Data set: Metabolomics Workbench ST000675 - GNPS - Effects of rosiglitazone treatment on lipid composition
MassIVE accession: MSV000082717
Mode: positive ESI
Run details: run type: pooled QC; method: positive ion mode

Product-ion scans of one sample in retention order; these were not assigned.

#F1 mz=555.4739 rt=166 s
strong (>30%): 555.4692
medium (5-30%): 59.0644 421.1823 497.3415 538.4711
weak (<5%): 372.0971 451.2531 493.3474

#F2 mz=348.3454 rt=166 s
strong (>30%): 98.9859 331.0114 348.3441
medium (5-30%): 83.0893 176.9884 183.9867 247.1716 252.9913 253.0082 254.9944 285.1721 313.2039 313.2813 331.2703 331.2896

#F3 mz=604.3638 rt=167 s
strong (>30%): 531.2673 604.3718
medium (5-30%): 74.0964 515.3087 546.3388
weak (<5%): 207.1019 397.2146

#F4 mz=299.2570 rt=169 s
strong (>30%): 130.9392 187.0005 243.0645
medium (5-30%): 57.0727 96.9510 153.0128 211.1059 263.2261 281.2563 282.1411

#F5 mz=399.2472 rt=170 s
strong (>30%): 338.9660 399.2491
medium (5-30%): 199.0771 256.9560 256.9666 299.1648 338.9148
weak (<5%): 57.0700 57.0738 59.0628 101.0986 125.0053 381.2968

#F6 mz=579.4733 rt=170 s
strong (>30%): 579.4749
medium (5-30%): 59.0638 519.2485 534.2800 561.4922
weak (<5%): 119.0815 133.0638 361.1940 389.3618 419.3511 476.2038 534.3074 543.4638 543.4875 561.4684

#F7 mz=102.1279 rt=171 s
strong (>30%): 60.0473 102.1297
medium (5-30%): 58.0681 60.0838 74.0974
weak (<5%): 72.0832

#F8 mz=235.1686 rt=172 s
strong (>30%): 235.1684
medium (5-30%): 57.0791 98.9755 179.1147
weak (<5%): 123.0507 179.1031

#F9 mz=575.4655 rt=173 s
strong (>30%): 433.1572 575.4740
medium (5-30%): 271.2109 279.1136 279.2397 309.2185 321.0322 335.1803 377.0815 461.3649 475.3681 515.3466 539.4438 557.4502
weak (<5%): 69.0705 389.3533 431.3126 471.3498

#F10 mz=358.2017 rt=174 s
strong (>30%): 341.0966
medium (5-30%): 152.0629 229.0446 247.0457 256.9609 265.0667

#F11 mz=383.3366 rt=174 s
strong (>30%): 130.9330 383.3333
medium (5-30%): 59.0615 95.0843 322.9646

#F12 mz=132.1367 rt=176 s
strong (>30%): 86.0987 132.1385
medium (5-30%): 58.0688 100.1159 115.0877
weak (<5%): 72.0792 73.0414 86.0616 114.1238 115.1305

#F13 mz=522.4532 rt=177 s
strong (>30%): 469.3995 487.4208 505.4257
medium (5-30%): 184.0730 385.3142 504.4117 505.4069
weak (<5%): 271.2399 339.2771

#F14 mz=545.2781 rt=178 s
strong (>30%): 435.1669 545.2845
medium (5-30%): 165.0350 183.0418 229.0049 379.1120

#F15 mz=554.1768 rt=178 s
strong (>30%): 355.0706 371.1008
medium (5-30%): 207.0313 223.0610 266.9986 281.0527 297.0826 537.1498 554.1733
weak (<5%): 281.0356 519.1254

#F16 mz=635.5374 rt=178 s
strong (>30%): 59.0623 355.2001 355.2174 635.5439

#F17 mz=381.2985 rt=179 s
strong (>30%): 381.2982
medium (5-30%): 260.9597 280.1665 298.9585
weak (<5%): 172.9433

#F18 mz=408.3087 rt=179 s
strong (>30%): 149.0229 221.1746 250.1781 362.2953 391.2802 406.3026 408.3035
medium (5-30%): 81.0177 94.0264 195.1217 206.1514 248.1660 266.1725 296.9279 334.3175 391.3279
weak (<5%): 192.1290

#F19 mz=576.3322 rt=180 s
strong (>30%): 531.2779 576.3342
medium (5-30%): 119.0863 235.1510 263.1270 397.1990 411.1849
weak (<5%): 133.0651 307.1210

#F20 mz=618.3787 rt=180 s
strong (>30%): 618.3791
medium (5-30%): 88.1121 88.1191 161.1275 573.3312
weak (<5%): 161.1381 559.1796

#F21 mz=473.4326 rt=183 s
strong (>30%): 59.0609 88.1174 413.2615 473.4369
medium (5-30%): 59.0721

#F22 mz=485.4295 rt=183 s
strong (>30%): 324.2354
medium (5-30%): 59.0623

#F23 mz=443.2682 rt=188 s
strong (>30%): 309.2142 323.2270 383.2559 443.2710
medium (5-30%): 341.2303
weak (<5%): 383.2819

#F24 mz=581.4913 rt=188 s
strong (>30%): 59.0600 219.1740 525.1854 545.4844 563.5029
medium (5-30%): 59.0657

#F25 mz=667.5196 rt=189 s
strong (>30%): 667.5171
medium (5-30%): 309.2090 323.2258 607.5012
weak (<5%): 327.2271 383.2530 607.4017

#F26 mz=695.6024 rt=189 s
strong (>30%): 351.3092
medium (5-30%): 580.5404 695.6033
weak (<5%): 350.3114

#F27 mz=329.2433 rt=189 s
strong (>30%): 329.2453
medium (5-30%): 98.9846 174.9906 250.9968 252.9997
weak (<5%): 176.9941

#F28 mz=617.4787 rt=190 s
strong (>30%): 617.4740
medium (5-30%): 337.2394 558.1608
weak (<5%): 335.2401 339.2431 499.1510

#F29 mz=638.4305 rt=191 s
strong (>30%): 638.4248
medium (5-30%): 59.0649 582.2405 621.3082
weak (<5%): 526.1899 582.2549 603.4970

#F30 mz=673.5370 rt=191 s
strong (>30%): 329.2426 673.5373
medium (5-30%): 367.2802
weak (<5%): 315.2276 613.4991

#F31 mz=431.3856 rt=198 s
strong (>30%): 431.3901
medium (5-30%): 133.0988 165.0910 228.1942 244.1900 244.2446 251.0440 371.0944
weak (<5%): 59.0618 59.0716 83.0899 85.0634 88.1102 89.1178 105.0736 128.1094 181.1518 225.0637 329.2027 345.1649 371.0658 414.2422

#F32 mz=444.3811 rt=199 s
strong (>30%): 59.0636 323.2242 324.2241 399.2599
medium (5-30%): 102.1273 132.1350 172.9827 175.9105 175.9205 199.0780 299.1644 310.2094 377.3371 381.3822 384.1255 386.2376 427.3325
weak (<5%): 235.9713 384.2527 399.3294

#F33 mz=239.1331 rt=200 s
strong (>30%): 105.0337 155.0523 163.0757
medium (5-30%): 59.0548 117.0932 127.0510 170.0835 197.0836 197.0925
weak (<5%): 110.0214

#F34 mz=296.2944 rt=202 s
strong (>30%): 149.0245 296.2967
medium (5-30%): 184.0179 195.0851 212.1026 240.0834 279.1645
weak (<5%): 57.0742 59.0497 59.0595 86.0960 128.0485 166.0045 184.0284 205.0899 254.1923 279.1487 279.1807

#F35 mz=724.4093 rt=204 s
strong (>30%): 724.4175
medium (5-30%): 88.1136

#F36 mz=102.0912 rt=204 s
strong (>30%): 60.0483 102.0937
medium (5-30%): 58.0687 60.0835 74.1009

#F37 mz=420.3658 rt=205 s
strong (>30%): 385.3308 403.3488
medium (5-30%): 282.9624 297.0126 313.0086 325.0437
weak (<5%): 268.9673

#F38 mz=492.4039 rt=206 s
strong (>30%): 102.1293 363.1693 419.2305 475.3020 492.4052
medium (5-30%): 251.0396 251.0539 307.0992 411.0969 475.1838
weak (<5%): 59.0640 101.1087 369.0138

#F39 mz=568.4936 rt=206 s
strong (>30%): 533.4688 568.4968
medium (5-30%): 69.0765 265.2270 415.3552 479.4298 497.4240 515.4387 533.4451 551.4510 551.4744
weak (<5%): 109.1011

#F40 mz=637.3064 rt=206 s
strong (>30%): 637.3054
medium (5-30%): 393.0723 525.1919 581.2533
weak (<5%): 463.9871

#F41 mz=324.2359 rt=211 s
strong (>30%): 324.2322
medium (5-30%): 59.0515 112.0784 201.0470 279.0899

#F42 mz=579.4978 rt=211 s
strong (>30%): 184.0765 519.3621 561.4850 579.4995
medium (5-30%): 561.4634 561.5079

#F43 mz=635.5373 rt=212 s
strong (>30%): 635.5367
weak (<5%): 59.0618

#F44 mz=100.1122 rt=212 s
strong (>30%): 55.0566 83.0870 100.1146
medium (5-30%): 53.0422 58.0665 59.0640
weak (<5%): 53.0482

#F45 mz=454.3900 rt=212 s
strong (>30%): 413.2691
medium (5-30%): 233.2224 401.3461 419.3591 454.3873
weak (<5%): 211.1262 437.3714

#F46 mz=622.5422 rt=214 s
strong (>30%): 184.0725 622.5355
medium (5-30%): 279.2276 297.2362 541.4691 559.4794 577.4683 605.3771
weak (<5%): 100.1116 541.4477

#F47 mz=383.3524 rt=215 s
strong (>30%): 109.1039 325.2816 365.3345 365.3509
medium (5-30%): 67.0542 67.0730 95.0878 113.0635 127.1139 130.9290 172.9825 260.9488 260.9872 323.2283
weak (<5%): 88.1108

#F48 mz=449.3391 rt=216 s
strong (>30%): 59.0634 449.3413

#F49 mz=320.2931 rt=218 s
strong (>30%): 320.2955
medium (5-30%): 98.9783 158.9959 159.0291 200.0226 200.0583 200.9699 262.1599 279.0921 285.1250 303.1419 303.1700
weak (<5%): 237.1422 237.1607

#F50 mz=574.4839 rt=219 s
strong (>30%): 557.4579 574.4858
medium (5-30%): 277.2137 279.2357 381.2731 473.3681 514.3115 521.4193 539.4315 539.4540 557.4876
weak (<5%): 311.2355 445.3222 514.2587

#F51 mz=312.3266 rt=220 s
strong (>30%): 312.3255
medium (5-30%): 249.1877 256.2694 270.1796 295.1996 295.2284
weak (<5%): 267.1744

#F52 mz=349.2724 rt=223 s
strong (>30%): 314.9207 349.2686
medium (5-30%): 296.9051 296.9184 332.0171
weak (<5%): 98.9821

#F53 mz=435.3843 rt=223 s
strong (>30%): 169.1024 352.1881
medium (5-30%): 149.1324

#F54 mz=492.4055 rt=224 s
strong (>30%): 102.1273 363.1735 475.3005
medium (5-30%): 251.0477 307.1020 307.1115 307.1201 419.2282 475.1835
weak (<5%): 88.1154 101.0745 101.1095

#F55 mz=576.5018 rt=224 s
strong (>30%): 279.2338 559.4661
medium (5-30%): 88.1123 261.2163 447.3537 531.2750 541.4604 559.5180
weak (<5%): 133.1036 137.1385 173.1360 291.2304 390.3389 417.3710 461.3668 489.3759 523.4390 523.4630

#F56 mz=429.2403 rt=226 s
strong (>30%): 429.2431
medium (5-30%): 221.0026 252.9670 341.0128 341.0319
weak (<5%): 89.1105

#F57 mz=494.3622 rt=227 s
strong (>30%): 494.3585
medium (5-30%): 322.3514 340.3582 420.3228 476.3545 477.2242
weak (<5%): 103.0879 364.1713 383.0411 413.1003 451.3240 459.1744 476.3297

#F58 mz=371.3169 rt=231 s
strong (>30%): 59.0633 267.0001
medium (5-30%): 111.0453 129.0551 204.9732 249.0440 355.0643 355.0821

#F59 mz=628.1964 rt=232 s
strong (>30%): 355.0706 371.1020 445.1196 628.1951
medium (5-30%): 207.0320 223.0641 266.9981 281.0517 297.0851 341.0185 429.0896 593.1575 611.1724
weak (<5%): 241.0743 389.1148

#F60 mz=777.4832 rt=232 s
strong (>30%): 219.1755 524.2783 648.3295 777.4889
medium (5-30%): 163.1109 179.1088 217.1602 468.2025 592.2596 630.3319 648.3718 686.3707 704.3889 742.4365 742.4614
weak (<5%): 203.1576 468.2181 616.1926 673.3862 717.3455 760.4422
